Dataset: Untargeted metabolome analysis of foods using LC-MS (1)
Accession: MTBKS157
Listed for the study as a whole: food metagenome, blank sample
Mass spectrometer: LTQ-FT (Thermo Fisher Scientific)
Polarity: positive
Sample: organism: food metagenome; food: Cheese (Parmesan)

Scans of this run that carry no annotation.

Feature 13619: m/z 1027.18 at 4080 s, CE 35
# Big peaks, >20%
914.5942; 810.7356; 1006.3181; 1007.2882; 960.1736; 1001.3413; 1009.0314; 923.3157; 1010.0837; 739.4286

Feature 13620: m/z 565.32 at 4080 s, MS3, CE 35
# Big peaks, >20%
341.3987
# Small peaks, <5%
421.2602; 411.2745; 187.3687; 519.4109; 547.4288; 394.2947

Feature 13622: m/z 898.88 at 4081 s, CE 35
# Big peaks, >20%
874.5919; 810.6171; 882.8995; 840.0984; 873.1346; 831.4584; 878.9019; 851.1053; 864.6063; 753.9870

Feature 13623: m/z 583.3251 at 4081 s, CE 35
# Big peaks, >20%
565.2560; 341.3524
# Mid-size peaks, 5-20%
484.8224; 533.4066
# Small peaks, <5%
272.8242; 406.3588; 528.3738; 226.2598; 497.0982; 337.7148

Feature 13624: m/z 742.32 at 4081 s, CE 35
# Big peaks, >20%
732.7288; 730.9033; 711.1095; 725.6425; 729.0335; 722.1381; 731.6542; 729.9091; 405.9003; 708.6494

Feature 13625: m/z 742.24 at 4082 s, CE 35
# Big peaks, >20%
732.7142; 720.7664; 730.3812; 731.3940; 726.8926; 727.5097; 588.0633; 652.9766; 722.1837; 714.8694

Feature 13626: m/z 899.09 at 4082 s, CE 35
# Big peaks, >20%
810.5149; 864.5351; 862.5418; 874.7655; 881.0208; 811.6047; 886.3130; 701.3445; 883.1189; 825.7299

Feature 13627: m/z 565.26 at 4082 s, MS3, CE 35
# Big peaks, >20%
341.4545
# Mid-size peaks, 5-20%
547.3558
# Small peaks, <5%
529.6219; 439.4235; 411.5128; 546.6336; 266.9053; 344.4418; 519.8608

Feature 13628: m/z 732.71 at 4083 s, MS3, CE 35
# Big peaks, >20%
313.4330

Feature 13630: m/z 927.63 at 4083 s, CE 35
# Big peaks, >20%
810.4260; 908.8040; 902.8552; 882.8219; 880.3297; 818.6905; 913.2703; 898.8961; 811.6221; 890.7773

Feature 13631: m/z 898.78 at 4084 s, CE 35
# Big peaks, >20%
810.5654; 861.8309; 882.6407; 878.7961; 858.2415; 823.6945; 837.3690; 863.0560; 811.4506; 859.7341

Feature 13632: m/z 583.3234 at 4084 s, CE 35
# Big peaks, >20%
565.4155; 341.3783
# Mid-size peaks, 5-20%
564.7647
# Small peaks, <5%
297.2706; 547.3203; 421.3405; 535.5085; 538.4371; 298.2324; 507.4506

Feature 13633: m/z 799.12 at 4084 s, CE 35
# Big peaks, >20%
785.0338; 779.1320; 781.3161; 405.8926; 768.7255; 688.1613; 786.0916; 770.4154; 775.5595; 783.2691

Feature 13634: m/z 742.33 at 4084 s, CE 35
# Big peaks, >20%
730.8254; 732.8217; 719.9893; 405.9108; 693.0048; 718.7795; 667.7089; 708.4120; 713.3724; 731.7929

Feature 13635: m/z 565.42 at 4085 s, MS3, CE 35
# Big peaks, >20%
341.4622
# Mid-size peaks, 5-20%
547.3016
# Small peaks, <5%
176.7398; 411.6196; 281.3860

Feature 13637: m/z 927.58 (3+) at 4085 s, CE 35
# Big peaks, >20%
1027.4170; 1987.0779; 1950.5201; 1008.8736; 1980.0782; 1981.7592; 913.9772; 881.8027; 1992.5896; 908.1640

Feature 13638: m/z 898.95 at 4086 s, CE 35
# Big peaks, >20%
810.6071; 805.3712; 878.2795; 887.6155; 811.4214; 881.2882; 864.6055; 874.8728; 873.2289; 882.8957

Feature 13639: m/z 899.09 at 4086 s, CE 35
# Big peaks, >20%
810.3206; 875.0674; 877.0144; 864.7573; 768.8207; 887.2031; 733.0302; 695.0109; 883.4950; 836.1723

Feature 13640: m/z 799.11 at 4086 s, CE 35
# Big peaks, >20%
775.6415; 784.8240; 745.5630; 406.0518; 777.8455; 786.6132; 724.9224; 783.5735; 773.4939; 774.5934

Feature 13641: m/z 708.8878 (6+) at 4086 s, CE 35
# Big peaks, >20%
1995.7867; 1952.0651; 1979.2561; 795.5602; 1990.4779; 976.5578; 692.4334; 783.7931; 781.3381; 794.9351

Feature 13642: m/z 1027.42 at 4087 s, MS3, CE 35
# Big peaks, >20%
1008.8920; 1016.8848; 946.4109; 874.3154; 1000.3254; 982.1560; 960.9489; 917.0469; 971.5352; 1001.7048

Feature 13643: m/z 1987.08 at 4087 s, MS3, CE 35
# Big peaks, >20%
1970.3784; 1978.4126
# Mid-size peaks, 5-20%
1926.2061; 1979.2329; 1962.9294; 1977.6599; 1938.9622; 1923.6267; 1984.2712
# Small peaks, <5%
1839.1694

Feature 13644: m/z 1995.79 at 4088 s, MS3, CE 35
# Big peaks, >20%
1948.2473; 1980.9551; 1988.1042; 1992.1921; 1966.4219; 1978.9141; 1961.9348; 1965.1987; 1993.1804; 1941.6858

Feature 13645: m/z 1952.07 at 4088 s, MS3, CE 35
# Big peaks, >20%
1936.8000; 1914.4685; 1928.0420; 1860.8384
# Mid-size peaks, 5-20%
1945.2219; 1934.6394; 1913.0527; 1911.3850; 1925.5693; 1938.0664

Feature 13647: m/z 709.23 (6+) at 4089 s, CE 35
# Big peaks, >20%
795.7356; 802.0834; 976.5558; 1998.8445; 781.1240; 761.6504; 781.7803; 940.6830; 951.9581; 764.4164

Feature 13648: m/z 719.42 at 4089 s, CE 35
# Big peaks, >20%
707.4225; 709.1848; 705.2946
# Mid-size peaks, 5-20%
694.6711; 700.4709; 705.9968; 405.8078; 691.8491; 704.0908; 643.9979

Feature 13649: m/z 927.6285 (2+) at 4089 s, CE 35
# Big peaks, >20%
1027.4615; 1009.0714; 818.8959; 902.9933; 880.5283; 908.8276; 810.7161; 1101.1885; 1039.0439; 913.8682

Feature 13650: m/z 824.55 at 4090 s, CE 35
# Big peaks, >20%
810.7231; 792.2314; 799.9255; 807.9163; 793.2384; 797.6395; 811.7587; 812.6284; 788.7650; 805.6911

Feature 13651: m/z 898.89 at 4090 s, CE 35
# Big peaks, >20%
810.6693; 874.6487; 883.1115; 861.8104; 881.3342; 864.6143; 835.2256; 878.4053; 870.7318; 869.8205

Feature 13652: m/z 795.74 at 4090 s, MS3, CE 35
# Big peaks, >20%
785.4360; 764.0513; 761.5863; 782.5511; 681.9177; 771.6993; 753.9903; 419.5316; 686.6982; 772.3898

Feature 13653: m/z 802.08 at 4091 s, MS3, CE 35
# Big peaks, >20%
785.5422; 778.2998; 776.1287; 756.9631; 781.9365
# Mid-size peaks, 5-20%
624.0457; 575.9018; 763.1804; 436.5278; 641.5269

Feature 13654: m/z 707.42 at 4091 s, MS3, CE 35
# Big peaks, >20%
688.1743; 587.7504; 563.5994; 588.9228; 665.4008
# Mid-size peaks, 5-20%
657.5135; 623.7522; 652.8814; 539.1489; 434.9348

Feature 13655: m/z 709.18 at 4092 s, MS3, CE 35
# Big peaks, >20%
602.0947; 681.6453; 695.2148; 697.3347; 691.8830; 690.2737; 649.9383; 696.0499; 699.9677; 606.7745

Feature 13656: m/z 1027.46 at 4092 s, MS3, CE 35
# Big peaks, >20%
1009.6074; 1000.7968; 1013.3047; 909.6554; 971.5604; 916.9037; 794.5150; 965.2299; 949.8253; 1002.1224

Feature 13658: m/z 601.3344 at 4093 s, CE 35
# Big peaks, >20%
585.0288; 568.5911; 583.0609; 466.2141; 382.4210
# Mid-size peaks, 5-20%
581.2851; 517.7706; 550.3616; 508.4951; 359.0205

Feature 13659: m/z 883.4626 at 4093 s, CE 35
# Big peaks, >20%
768.2679; 855.8680; 810.5400; 360.1845; 862.8478; 811.7993; 523.4515; 621.1937; 803.2730; 868.8775

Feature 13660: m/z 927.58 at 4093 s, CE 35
# Big peaks, >20%
902.9787; 909.0722; 880.4308; 860.1867; 818.4242; 810.7509; 850.8362; 791.7689; 735.2775; 811.7557

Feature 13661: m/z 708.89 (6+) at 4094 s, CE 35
# Big peaks, >20%
795.6481; 1983.9988; 1953.2535; 798.4882; 781.1895; 976.9341; 786.8607; 976.2830; 692.3745; 764.3231

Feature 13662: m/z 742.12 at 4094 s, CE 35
# Big peaks, >20%
731.3338; 732.6803; 692.5378; 642.0089; 733.4656
# Mid-size peaks, 5-20%
713.6158; 710.9196; 676.1627; 584.6094; 722.1788

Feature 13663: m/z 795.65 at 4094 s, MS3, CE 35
# Big peaks, >20%
784.9133; 771.7943; 770.2822; 508.7294; 768.4361; 745.9299; 753.2556
# Mid-size peaks, 5-20%
748.4586; 235.7987

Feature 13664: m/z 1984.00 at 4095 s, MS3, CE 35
# Big peaks, >20%
1979.4016; 1949.2808
# Mid-size peaks, 5-20%
1981.7468; 1964.6365; 1973.1714; 1965.8516; 1640.0295; 1970.0154; 1865.0596; 1935.0261

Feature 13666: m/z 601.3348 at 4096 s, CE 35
# Big peaks, >20%
583.1594; 555.4293; 488.6576; 274.1721; 584.0961; 564.9365; 502.0258; 556.6599
# Mid-size peaks, 5-20%
432.2544; 575.5331

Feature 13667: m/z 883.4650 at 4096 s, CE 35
# Big peaks, >20%
768.2916; 360.1503; 523.5163; 810.7527; 869.2139; 863.2039; 855.9639; 524.3057; 859.4754; 854.6952

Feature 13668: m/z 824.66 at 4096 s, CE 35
# Big peaks, >20%
810.6768; 812.4330; 811.5686; 799.6866; 809.9531; 778.2349; 813.3397; 805.0661; 795.0970; 814.1467

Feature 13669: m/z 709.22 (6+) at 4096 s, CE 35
# Big peaks, >20%
1995.7264; 781.2180; 795.5622; 977.1212; 674.7253; 1990.4974; 1987.1062
# Mid-size peaks, 5-20%
976.3672; 686.8303; 1965.0861

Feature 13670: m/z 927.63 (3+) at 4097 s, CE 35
# Big peaks, >20%
1027.1396; 1966.9493; 880.3642; 1952.6262; 1995.1158; 995.8586; 1119.0509; 1008.9166; 818.7141; 1211.0598

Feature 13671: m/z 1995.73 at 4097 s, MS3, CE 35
# Big peaks, >20%
1971.1990; 1939.8921; 1910.1394; 1848.8525; 1992.7676; 1989.1985; 1867.9497; 1960.5706; 1961.4045; 1978.5476

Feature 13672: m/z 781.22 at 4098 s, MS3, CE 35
# Big peaks, >20%
738.6807; 699.0565; 758.9556; 756.3908; 771.1384; 593.9429; 755.7787; 657.2994; 707.1639; 736.9236

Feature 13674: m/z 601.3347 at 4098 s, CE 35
# Big peaks, >20%
583.3239; 326.9365; 504.1594; 565.4324; 441.2855; 517.9697; 538.4581; 436.2544; 355.9719; 410.1581

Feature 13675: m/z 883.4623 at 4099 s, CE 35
# Big peaks, >20%
360.1396; 768.3121; 854.5099; 523.2645; 810.6495; 859.9924; 821.9296; 855.7315; 621.2637; 811.6539

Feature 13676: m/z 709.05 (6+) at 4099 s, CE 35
# Big peaks, >20%
795.9584; 1938.6322; 781.3901; 1998.5182; 795.2099; 692.3091; 764.2172; 976.4744; 802.0504; 798.4938

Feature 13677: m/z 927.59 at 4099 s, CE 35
# Big peaks, >20%
914.0840; 818.5233; 908.9470; 880.4649; 902.9637; 810.6673; 882.6923; 911.0159; 890.9318; 890.2594

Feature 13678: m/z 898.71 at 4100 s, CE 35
# Big peaks, >20%
874.4282; 810.5403; 831.0175; 880.5322; 864.4948; 883.4156; 878.5341; 811.7145; 843.7310; 835.1487

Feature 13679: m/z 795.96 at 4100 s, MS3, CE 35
# Big peaks, >20%
784.8909; 721.7786; 755.7535; 771.3510; 764.2766; 780.9037; 752.5262; 782.4094; 758.4103; 781.5195

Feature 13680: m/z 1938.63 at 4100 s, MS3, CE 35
# Big peaks, >20%
1923.0334; 1924.5315; 1851.9519
# Mid-size peaks, 5-20%
1886.6509; 1927.6753; 1847.7747; 1259.3718; 1898.3679; 1928.3105; 1933.4709

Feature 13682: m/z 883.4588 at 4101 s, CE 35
# Big peaks, >20%
524.4169; 360.0605; 857.7684; 361.2399; 769.4383; 523.3902; 779.2169; 768.1658; 866.5852; 848.2465

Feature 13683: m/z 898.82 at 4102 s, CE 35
# Big peaks, >20%
810.7067; 880.9641; 883.2006; 874.5006; 878.8698; 809.9503; 815.4437; 811.5942; 875.1255; 864.3751

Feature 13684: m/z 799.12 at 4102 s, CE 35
# Big peaks, >20%
785.3586; 405.9707; 778.7458; 783.6913; 781.4507; 713.5809; 768.9720; 777.0229; 787.2667; 786.2929

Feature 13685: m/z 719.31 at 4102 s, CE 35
# Big peaks, >20%
707.3143; 709.2202; 706.2206
# Mid-size peaks, 5-20%
694.4394; 685.0659; 406.1605; 708.2900; 705.3414; 692.8732; 695.2903

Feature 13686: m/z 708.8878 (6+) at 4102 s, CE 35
# Big peaks, >20%
781.3375; 796.0071; 795.2415; 798.2435; 692.3617; 1001.3580; 976.3560; 1994.9896; 801.5587; 802.2250

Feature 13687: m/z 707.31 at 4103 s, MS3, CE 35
# Big peaks, >20%
683.8476; 692.2078; 694.4977; 687.2501; 689.6215; 500.0474; 640.5126; 550.6296; 521.9725; 628.8820

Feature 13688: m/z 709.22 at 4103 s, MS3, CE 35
# Big peaks, >20%
691.8909; 696.3701; 668.5525; 676.1608; 624.6182; 642.7825
# Mid-size peaks, 5-20%
694.7576; 704.6182; 240.2330; 237.7845

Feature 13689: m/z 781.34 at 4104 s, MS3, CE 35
# Big peaks, >20%
771.0985; 706.5015; 761.9268; 747.4534; 590.1451; 707.7670; 594.6890
# Mid-size peaks, 5-20%
753.2056; 562.1138; 746.6702

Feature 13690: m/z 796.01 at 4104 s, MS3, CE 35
# Big peaks, >20%
784.8611; 762.1168; 771.3904; 752.4289; 769.4886
# Mid-size peaks, 5-20%
754.3889; 677.2822; 622.5005; 541.3600; 612.7061

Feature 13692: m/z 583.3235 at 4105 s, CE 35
# Big peaks, >20%
297.1555; 565.2807
# Mid-size peaks, 5-20%
341.4238; 566.4437; 299.2444; 298.2329; 539.4174; 269.1349
# Small peaks, <5%
538.2455; 540.3856

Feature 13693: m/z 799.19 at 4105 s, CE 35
# Big peaks, >20%
781.5637; 770.8591; 779.5671; 783.6696; 769.1716; 774.2728; 789.7952; 762.7615; 713.5491; 732.9268

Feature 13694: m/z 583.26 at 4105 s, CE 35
# Big peaks, >20%
297.1946; 565.3585
# Mid-size peaks, 5-20%
299.2798; 566.4581; 539.4525
# Small peaks, <5%
269.2291; 479.3384; 510.4835; 568.7410; 540.4791

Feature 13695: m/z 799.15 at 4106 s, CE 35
# Big peaks, >20%
768.5950; 788.1661; 755.2993; 789.1249; 787.4318; 781.5042; 776.2562; 785.3823; 775.4758; 780.3572

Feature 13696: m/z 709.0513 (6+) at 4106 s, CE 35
# Big peaks, >20%
795.8555; 781.4898; 801.8154; 976.8613; 761.4988; 764.3398; 1001.3064; 1981.9280; 1972.7136; 776.0643

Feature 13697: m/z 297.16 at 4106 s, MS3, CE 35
# Big peaks, >20%
269.1044; 209.1438
# Mid-size peaks, 5-20%
237.1294; 255.1669; 238.3239; 251.0166
# Small peaks, <5%
225.4059; 279.3124; 208.1349; 108.7839

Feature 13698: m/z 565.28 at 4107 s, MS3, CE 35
# Big peaks, >20%
341.4316
# Mid-size peaks, 5-20%
477.1985; 550.2847; 547.4352; 551.7149; 537.3645; 506.4382
# Small peaks, <5%
549.3354; 443.5059; 505.7213

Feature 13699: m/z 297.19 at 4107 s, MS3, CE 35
# Big peaks, >20%
269.2061; 237.1640
# Mid-size peaks, 5-20%
209.1423; 251.1097; 238.1934; 255.1237; 252.0837
# Small peaks, <5%
253.2935; 279.1708; 204.0523

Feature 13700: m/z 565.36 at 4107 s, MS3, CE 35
# Big peaks, >20%
341.3973
# Mid-size peaks, 5-20%
477.4080; 547.4151; 506.3237; 505.2874; 550.4122
# Small peaks, <5%
549.4835; 491.4609; 548.4641; 227.2009

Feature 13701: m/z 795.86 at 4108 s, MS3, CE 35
# Big peaks, >20%
784.8723; 781.7197; 761.1362; 726.0284; 757.5688; 782.5164; 755.6709; 733.5840; 764.0776; 634.0914

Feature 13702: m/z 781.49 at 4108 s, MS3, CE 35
# Big peaks, >20%
761.7064; 717.1309; 710.2416; 755.9282; 770.6109; 768.6909; 658.4460; 551.5678; 764.6630; 673.2424

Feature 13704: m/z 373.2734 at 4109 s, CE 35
# Big peaks, >20%
355.2875
# Mid-size peaks, 5-20%
337.3933
# Small peaks, <5%
319.2891; 245.2941

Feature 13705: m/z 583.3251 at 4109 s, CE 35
# Big peaks, >20%
297.2326; 565.3749; 341.3998
# Mid-size peaks, 5-20%
269.0828; 566.4666; 555.4058; 564.6764; 509.7495
# Small peaks, <5%
299.2087; 298.1785

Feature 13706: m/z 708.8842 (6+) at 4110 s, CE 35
# Big peaks, >20%
1979.7592; 1992.4426; 1983.8505; 1994.8478; 801.7039; 1997.8425; 1969.3488; 795.7720
# Mid-size peaks, 5-20%
1998.7557; 794.7316

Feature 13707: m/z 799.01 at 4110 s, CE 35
# Big peaks, >20%
766.8474; 788.6900; 755.9561; 781.1116; 786.0383; 643.7961; 783.9907; 782.9113; 769.5626; 752.8466

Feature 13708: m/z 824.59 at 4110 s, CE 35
# Big peaks, >20%
810.4888; 812.4682; 799.8679; 811.6192; 792.1281; 814.2872
# Mid-size peaks, 5-20%
793.2198; 692.6915; 803.8406; 800.8499

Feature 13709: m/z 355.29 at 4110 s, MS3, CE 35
# Big peaks, >20%
337.3426; 319.2932; 227.2201; 213.1933; 245.2010; 241.2090
# Mid-size peaks, 5-20%
255.2116; 295.2010; 199.1294; 273.2650

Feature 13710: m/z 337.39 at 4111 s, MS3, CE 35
# Big peaks, >20%
319.4576; 209.1946
# Mid-size peaks, 5-20%
227.3123; 237.2056; 221.2612
# Small peaks, <5%
297.2280; 211.1837; 251.5479; 217.0739; 225.1952

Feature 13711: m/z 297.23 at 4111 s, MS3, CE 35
# Big peaks, >20%
269.1614
# Mid-size peaks, 5-20%
238.1601; 240.3449; 237.0913; 250.9648; 209.1591
# Small peaks, <5%
270.2738; 241.3227; 234.0897; 252.2396

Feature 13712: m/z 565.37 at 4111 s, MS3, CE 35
# Big peaks, >20%
341.4289
# Small peaks, <5%
506.5435; 477.4547; 443.3845; 547.4977; 550.4035; 509.2538; 507.2608; 490.6105; 476.5018

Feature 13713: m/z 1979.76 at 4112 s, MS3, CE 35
# Big peaks, >20%
1938.0188; 1944.9993; 1966.3914; 1975.3694; 1977.8184; 1793.0693; 1891.5662; 1912.3171; 698.0156; 1968.3660

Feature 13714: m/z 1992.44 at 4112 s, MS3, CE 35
# Big peaks, >20%
1953.9041; 1961.4792; 1977.8818; 1943.2986; 1986.6584; 1940.8223; 1985.8745; 1980.4548; 1946.5532; 1974.8362

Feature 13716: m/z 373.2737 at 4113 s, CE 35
# Big peaks, >20%
355.3058
# Mid-size peaks, 5-20%
337.3589
# Small peaks, <5%
319.4102

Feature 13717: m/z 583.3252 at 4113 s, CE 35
# Big peaks, >20%
565.3902; 297.1755; 341.3149
# Mid-size peaks, 5-20%
564.7339; 299.1295; 298.3318; 566.4645; 539.4135
# Small peaks, <5%
538.3340; 269.2142

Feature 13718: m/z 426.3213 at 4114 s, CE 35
# Big peaks, >20%
373.3036
# Mid-size peaks, 5-20%
355.3329; 390.9706
# Small peaks, <5%
389.8999

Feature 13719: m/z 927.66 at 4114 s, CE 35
# Big peaks, >20%
880.4464; 908.2401; 903.2436; 839.3618; 818.7202; 810.4845; 913.7491; 882.4925; 811.6517; 906.3096

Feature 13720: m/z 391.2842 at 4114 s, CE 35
# Big peaks, >20%
346.4138
# Mid-size peaks, 5-20%
374.2022; 277.0683; 356.3676
# Small peaks, <5%
280.2345; 375.2586; 148.9865; 364.3145; 330.8577

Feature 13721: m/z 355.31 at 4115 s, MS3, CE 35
# Big peaks, >20%
337.3006; 319.3939; 227.1991; 241.2452
# Mid-size peaks, 5-20%
213.1304; 273.2542; 245.2249; 199.2341; 255.2473; 209.1505

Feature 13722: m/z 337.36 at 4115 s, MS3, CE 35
# Big peaks, >20%
319.2841; 209.2160
# Mid-size peaks, 5-20%
237.2213; 227.1590
# Small peaks, <5%
223.2947; 201.1315; 241.0253; 239.2189; 309.3204; 277.5443

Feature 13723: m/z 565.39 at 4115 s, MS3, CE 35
# Big peaks, >20%
341.3179
# Mid-size peaks, 5-20%
507.3357
# Small peaks, <5%
547.4893; 506.3040; 477.6545; 522.3666; 443.4682; 550.5292; 548.4191; 493.6131

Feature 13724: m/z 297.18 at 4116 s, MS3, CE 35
# Big peaks, >20%
269.2535; 237.0838; 238.0272; 209.1840
# Mid-size peaks, 5-20%
279.1515; 251.2503; 255.1095
# Small peaks, <5%
256.0869; 196.2406; 282.3706

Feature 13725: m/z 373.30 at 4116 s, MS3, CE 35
# Big peaks, >20%
355.3328
# Mid-size peaks, 5-20%
337.3233; 319.3042

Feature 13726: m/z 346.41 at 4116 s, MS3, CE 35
# Big peaks, >20%
317.4037; 329.5258
# Mid-size peaks, 5-20%
303.3931; 119.1841
# Small peaks, <5%
302.3147; 108.6694; 331.5116; 131.5745; 290.5273; 300.4952

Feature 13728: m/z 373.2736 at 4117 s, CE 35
# Big peaks, >20%
355.3194
# Mid-size peaks, 5-20%
337.2822
# Small peaks, <5%
319.3409

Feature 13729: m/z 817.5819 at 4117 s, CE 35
# Big peaks, >20%
373.2837; 781.2631; 799.4400; 355.3806; 755.5540; 793.4150
# Mid-size peaks, 5-20%
775.2808; 760.2247; 804.9885; 780.1638

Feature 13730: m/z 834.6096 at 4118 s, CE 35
# Big peaks, >20%
821.1534; 817.7040; 823.1098
# Mid-size peaks, 5-20%
811.9952; 762.3554; 791.2029; 757.3649; 781.7611; 799.4310; 822.1579

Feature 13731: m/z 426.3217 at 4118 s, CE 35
# Big peaks, >20%
373.2744; 355.3942
# Mid-size peaks, 5-20%
391.0149
# Small peaks, <5%
390.0826; 408.2589

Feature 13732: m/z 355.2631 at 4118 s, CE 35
# Big peaks, >20%
337.2410; 319.3624; 227.1940; 241.2906
# Mid-size peaks, 5-20%
213.2399; 245.2104; 215.2191; 259.1843; 273.2606; 209.1539

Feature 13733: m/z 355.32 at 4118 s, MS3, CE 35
# Big peaks, >20%
337.3876; 319.3267; 241.2766
# Mid-size peaks, 5-20%
245.1118; 227.1298; 209.1618; 213.1735; 255.2076; 295.4113; 199.0841

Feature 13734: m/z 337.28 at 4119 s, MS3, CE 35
# Big peaks, >20%
319.3063
# Mid-size peaks, 5-20%
227.1514; 209.2368
# Small peaks, <5%
157.2510; 223.2262; 215.2741; 237.1989; 263.2228; 277.3218; 199.1713

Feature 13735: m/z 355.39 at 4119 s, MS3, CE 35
# Big peaks, >20%
319.4650; 337.2799; 212.9929; 227.2459; 241.4494; 209.2373; 261.2861; 185.2683
# Mid-size peaks, 5-20%
158.9497; 295.2780

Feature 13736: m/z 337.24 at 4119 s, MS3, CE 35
# Big peaks, >20%
319.3468
# Mid-size peaks, 5-20%
209.1838; 293.4050; 279.2158; 295.3211; 227.2561; 243.1965; 197.1934
# Small peaks, <5%
241.2087; 277.2206

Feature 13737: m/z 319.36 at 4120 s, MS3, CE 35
# Big peaks, >20%
209.2042; 263.2504; 223.2325; 237.0963
# Mid-size peaks, 5-20%
277.2715; 251.2050; 159.1213; 227.1328; 249.4347; 225.2061

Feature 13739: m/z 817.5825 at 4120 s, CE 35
# Big peaks, >20%
373.3109; 799.3262; 355.3127; 781.3599; 802.6424
# Mid-size peaks, 5-20%
807.1888; 772.2066; 763.7682; 808.3651; 535.6885

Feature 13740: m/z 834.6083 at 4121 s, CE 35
# Big peaks, >20%
821.0312; 815.5054; 791.6719; 817.8122; 801.5345; 797.8395; 772.6845; 795.9910; 782.3484; 807.2845

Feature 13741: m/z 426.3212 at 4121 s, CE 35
# Big peaks, >20%
373.2212
# Mid-size peaks, 5-20%
355.3809; 391.1589
# Small peaks, <5%
390.1411; 408.3374

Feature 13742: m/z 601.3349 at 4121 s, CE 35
# Big peaks, >20%
563.0814; 504.4506; 583.4462; 564.5746; 446.0964; 411.1312; 518.6046; 292.1076; 367.4063; 537.1451

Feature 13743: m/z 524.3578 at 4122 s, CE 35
# Big peaks, >20%
506.5181; 355.3652; 408.9774
# Mid-size peaks, 5-20%
383.4189; 184.0712; 261.9892; 341.3459; 359.3932; 339.3762; 465.7081

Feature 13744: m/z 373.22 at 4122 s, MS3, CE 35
# Big peaks, >20%
355.4288
# Mid-size peaks, 5-20%
337.3737; 319.3331

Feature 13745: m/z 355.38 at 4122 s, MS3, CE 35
# Big peaks, >20%
337.3422; 213.2884; 319.4066; 227.1456
# Mid-size peaks, 5-20%
186.9360; 245.0957; 177.2587; 209.3320; 165.1907; 223.1671

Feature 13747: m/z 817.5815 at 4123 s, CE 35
# Big peaks, >20%
373.3207; 799.2591; 355.3257; 781.1978
# Mid-size peaks, 5-20%
792.6302; 776.4230; 391.1090; 795.4061
# Small peaks, <5%
337.7627; 805.0430

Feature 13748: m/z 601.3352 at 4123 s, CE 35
# Big peaks, >20%
583.1993; 582.0331; 579.9114; 504.5553; 486.1191; 327.2256; 557.4994; 526.0170; 465.2249; 501.3353

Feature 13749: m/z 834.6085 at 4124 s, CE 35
# Big peaks, >20%
821.1446; 822.1647; 814.2388
# Mid-size peaks, 5-20%
805.5283; 817.7256; 815.6055; 791.4962; 784.7505; 786.7687; 588.2689

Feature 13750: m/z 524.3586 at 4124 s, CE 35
# Big peaks, >20%
506.4816
# Mid-size peaks, 5-20%
184.1529; 507.4629; 501.5549; 458.9069; 355.3286
# Small peaks, <5%
383.3304; 377.1793; 374.1423; 435.4513
